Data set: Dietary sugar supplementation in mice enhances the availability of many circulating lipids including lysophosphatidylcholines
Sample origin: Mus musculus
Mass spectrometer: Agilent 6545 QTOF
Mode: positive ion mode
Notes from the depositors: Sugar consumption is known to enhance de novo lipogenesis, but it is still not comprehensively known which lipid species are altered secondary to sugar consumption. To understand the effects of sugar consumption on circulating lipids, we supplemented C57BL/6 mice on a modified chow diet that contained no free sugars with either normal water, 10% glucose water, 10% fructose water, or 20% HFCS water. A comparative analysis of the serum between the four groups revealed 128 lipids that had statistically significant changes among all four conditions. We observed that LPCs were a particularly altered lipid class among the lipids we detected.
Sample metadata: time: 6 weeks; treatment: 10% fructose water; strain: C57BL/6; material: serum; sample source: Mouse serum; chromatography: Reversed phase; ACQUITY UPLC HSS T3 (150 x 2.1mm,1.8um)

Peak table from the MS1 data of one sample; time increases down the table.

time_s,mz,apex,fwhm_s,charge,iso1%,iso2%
99,329.2,3.8e2,6,-,-,-
99,317.2,3.8e2,4,-,-,-
99,414.3,2.9e2,6,-,-,-
99,1342.7,2.9e2,4,-,-,-
99,278.2,7.7e2,10,-,-,-
100,192.1,8.9e2,9,-,-,-
100,968.8,5.5e2,96,-,-,-
100,814.8,5.2e2,16,-,-,-
100,412.9,3.4e2,7,-,-,-
100,236.2,3.1e2,2,-,-,-
100,892.5,3.1e2,6,-,-,-
100,804.5,3.9e2,8,-,-,-
100,669.0,3.8e2,13,-,-,-
100,1166.7,3.4e2,9,-,-,-
101,212.2,4.2e2,2,-,-,-
101,668.5,8.2e2,13,-,-,-
101,446.3,4.9e2,11,-,-,-
101,282.3,3.3e2,7,-,-,-
102,195.1,5.3e2,16,-,-,-
102,990.7,4.0e2,11,-,-,-
102,220.1,1.3e3,4,-,-,-
102,668.0,9.0e2,13,-,-,-
102,446.0,8.7e2,14,-,-,-
102,248.2,3.4e2,6,-,-,-
102,157.1,2.8e2,3,-,-,-
103,445.6,1.2e3,13,-,-,-
103,231.1,4.9e2,5,-,-,-
103,221.2,3.7e2,6,-,-,-
103,334.3,1.3e3,6,1,23,-
103,280.3,4.8e2,21,-,-,-
103,378.3,4.5e2,7,-,-,-
103,326.3,4.4e2,3,-,-,-
104,173.1,3.7e2,3,-,-,-
104,179.1,3.4e2,10,-,-,-
104,403.2,5.4e2,16,-,-,-
104,214.2,3.9e2,4,-,-,-
105,266.2,9.3e2,6,-,-,-
105,207.1,5.2e2,11,-,-,-
105,202.2,3.3e2,6,-,-,-
105,246.2,5.3e2,4,-,-,-
105,293.2,4.0e2,2,-,-,-
105,468.2,3.1e2,3,-,-,-
106,198.2,9.6e2,7,-,-,-
106,315.2,6.4e2,4,-,-,-
106,208.2,5.8e2,5,-,-,-
106,230.2,4.6e2,5,-,-,-
106,219.2,4.2e2,7,-,-,-
106,244.2,3.5e2,2,-,-,-
106,381.3,3.3e2,4,-,-,-
106,225.1,1.2e3,7,-,-,-
106,265.1,7.4e2,7,-,-,-
107,184.2,1.4e3,6,-,-,-
107,449.2,1.3e3,7,-,-,-
107,466.2,1.2e3,6,-,-,-
107,293.2,6.7e2,5,-,-,-
107,255.1,4.5e2,7,-,-,-
107,428.3,3.8e2,5,-,-,-
107,412.9,3.0e2,4,-,-,-
107,161.1,3.8e2,9,-,-,-
107,393.1,3.4e2,5,-,-,-
108,227.2,4.6e2,10,-,-,-
108,552.3,3.6e2,5,-,-,-
109,316.2,3.9e2,3,-,-,-
109,456.3,8.0e2,8,-,-,-
110,278.2,8.4e2,8,-,-,-
110,175.1,7.6e2,6,-,-,-
110,209.2,6.8e2,9,-,-,-
110,584.4,1.1e3,5,-,-,-
110,389.6,6.5e2,9,-,-,-
110,473.1,5.1e2,6,-,-,-
111,538.3,5.1e2,7,-,-,-
111,274.2,5.6e2,5,-,-,-
111,229.2,4.6e2,6,-,-,-
112,253.2,4.0e2,7,-,-,-
112,716.4,3.1e2,4,-,-,-
113,239.2,1.2e3,5,-,-,-
113,398.3,1.0e3,7,-,-,-
113,175.1,8.2e2,6,-,-,-
113,357.2,7.2e2,5,-,-,-
113,166.1,5.0e2,4,-,-,-
113,279.2,4.7e2,10,-,-,-
113,221.2,4.7e2,8,-,-,-
113,228.2,1.9e3,8,-,-,-
113,261.1,1.1e3,3,-,-,-
113,373.2,1.1e3,6,-,-,-
113,211.2,6.9e2,8,-,-,-
113,512.3,6.7e2,5,-,-,-
113,244.2,5.4e2,5,-,-,-
113,267.2,3.2e2,3,-,-,-
114,200.2,7.5e2,3,-,-,-
114,447.3,4.7e2,12,-,-,-
114,1166.7,3.0e2,8,-,-,-
114,1276.7,5.8e2,128,-,-,-
114,352.2,3.3e2,4,-,-,-
114,399.3,3.1e2,4,-,-,-
115,368.3,1.5e3,8,1,24,-
115,425.3,1.0e3,6,-,-,-
115,514.4,6.5e2,7,-,-,-
115,447.3,5.4e2,4,-,-,-
116,351.2,1.5e3,6,-,-,-
116,246.2,9.8e2,6,-,-,-
116,223.2,3.9e2,10,-,-,-
116,1474.7,3.4e2,9,-,-,-
116,716.4,3.2e2,6,-,-,-
116,467.3,3.7e2,6,-,-,-
117,163.1,1.0e3,7,-,-,-
117,490.3,8.8e2,5,-,-,-
117,588.8,2.9e2,3,-,-,-
118,427.1,1.3e3,8,-,-,-
118,219.2,8.7e2,5,-,-,-
118,231.1,5.4e2,6,-,-,-
118,233.1,3.5e2,4,-,-,-
118,645.4,3.0e2,4,-,-,-
118,446.3,1.5e3,11,-,-,-
118,203.1,1.0e3,7,-,-,-
118,508.2,8.8e2,5,-,-,-
118,445.2,6.5e2,9,-,-,-
118,157.1,4.4e2,10,-,-,-
119,505.3,1.5e3,5,1,24,-
119,193.1,9.8e2,13,-,-,-
119,622.4,5.9e2,6,-,-,-
119,623.4,4.9e2,8,-,-,-
119,811.3,1.8e3,6,1,50,20
119,189.1,7.6e2,7,-,-,-
119,579.9,6.1e2,10,-,-,-
119,219.1,5.1e2,7,-,-,-
120,159.1,1.2e3,6,-,-,-
120,513.3,7.8e2,4,-,-,-
120,185.1,7.8e2,9,-,-,-
120,223.2,6.6e2,4,-,-,-
120,279.1,5.3e2,6,-,-,-
120,533.3,4.9e2,8,-,-,-
120,177.1,4.3e2,4,-,-,-
120,588.4,3.3e2,3,-,-,-
120,527.3,2.9e2,3,-,-,-
120,557.9,7.0e2,9,-,-,-
120,601.9,4.6e2,7,-,-,-
121,535.3,9.7e2,10,-,-,-
121,601.4,4.7e2,11,-,-,-
121,557.3,8.9e2,10,-,-,-
121,418.2,5.1e2,9,-,-,-
122,251.1,3.9e2,7,-,-,-
122,880.8,3.5e2,15,-,-,-
122,241.2,3.0e2,6,-,-,-
122,579.4,8.0e2,9,-,-,-
122,245.2,3.2e2,3,-,-,-
122,1052.6,3.0e2,7,-,-,-
123,491.3,1.7e3,11,-,-,-
123,501.4,1.1e3,8,-,-,-
123,223.2,5.1e2,3,-,-,-
123,327.2,5.0e2,9,-,-,-
123,965.6,4.3e2,7,-,-,-
123,214.9,3.2e2,5,-,-,-
123,456.3,1.1e3,7,1,26,-
123,309.1,9.4e2,7,-,-,-
123,483.4,4.7e2,8,-,-,-
123,536.3,3.0e2,7,-,-,-
124,513.8,8.0e2,9,-,-,-
124,535.8,6.0e2,12,-,-,-
124,447.3,8.8e2,5,-,-,-
124,409.3,5.5e2,6,-,-,-
124,237.2,3.3e2,6,-,-,-
124,502.4,3.0e2,6,-,-,-
125,469.3,1.1e3,9,-,-,-
125,491.8,6.4e2,10,-,-,-
125,572.4,5.6e2,12,-,-,-
126,513.3,9.6e2,8,-,-,-
126,253.2,8.0e2,7,-,-,-
126,469.8,5.8e2,9,-,-,-
126,303.2,5.4e2,6,-,-,-
126,1008.6,4.5e2,10,-,-,-
126,920.6,9.5e2,10,-,-,-
126,760.5,3.5e2,7,-,-,-
127,876.5,1.3e3,10,-,-,-
127,964.6,7.6e2,11,-,-,-
127,386.3,6.6e2,7,-,-,-
127,447.8,5.4e2,9,-,-,-
127,1452.7,3.0e2,8,-,-,-
127,832.5,1.9e3,10,-,-,-
128,247.2,6.9e2,5,-,-,-
128,921.6,5.5e2,10,-,-,-
128,877.5,6.9e2,10,-,-,-
128,444.3,4.1e2,5,-,-,-
129,447.3,7.1e2,7,-,-,-
129,425.3,5.4e2,8,-,-,-
129,258.2,3.9e2,7,-,-,-
129,1496.6,3.8e2,48,-,-,-
129,833.5,9.3e2,10,1,35,-
129,357.2,6.7e2,7,-,-,-
130,401.2,3.3e2,5,-,-,-
131,255.2,5.5e2,7,-,-,-
131,560.3,3.6e2,4,-,-,-
131,1518.6,3.1e2,4,-,-,-
132,368.3,4.4e2,4,-,-,-
132,157.1,4.9e2,4,-,-,-
133,514.4,7.4e2,9,-,-,-
133,485.4,7.1e2,7,-,-,-
133,199.1,3.7e2,5,-,-,-
133,250.1,3.6e2,2,-,-,-
133,440.3,4.5e2,7,-,-,-
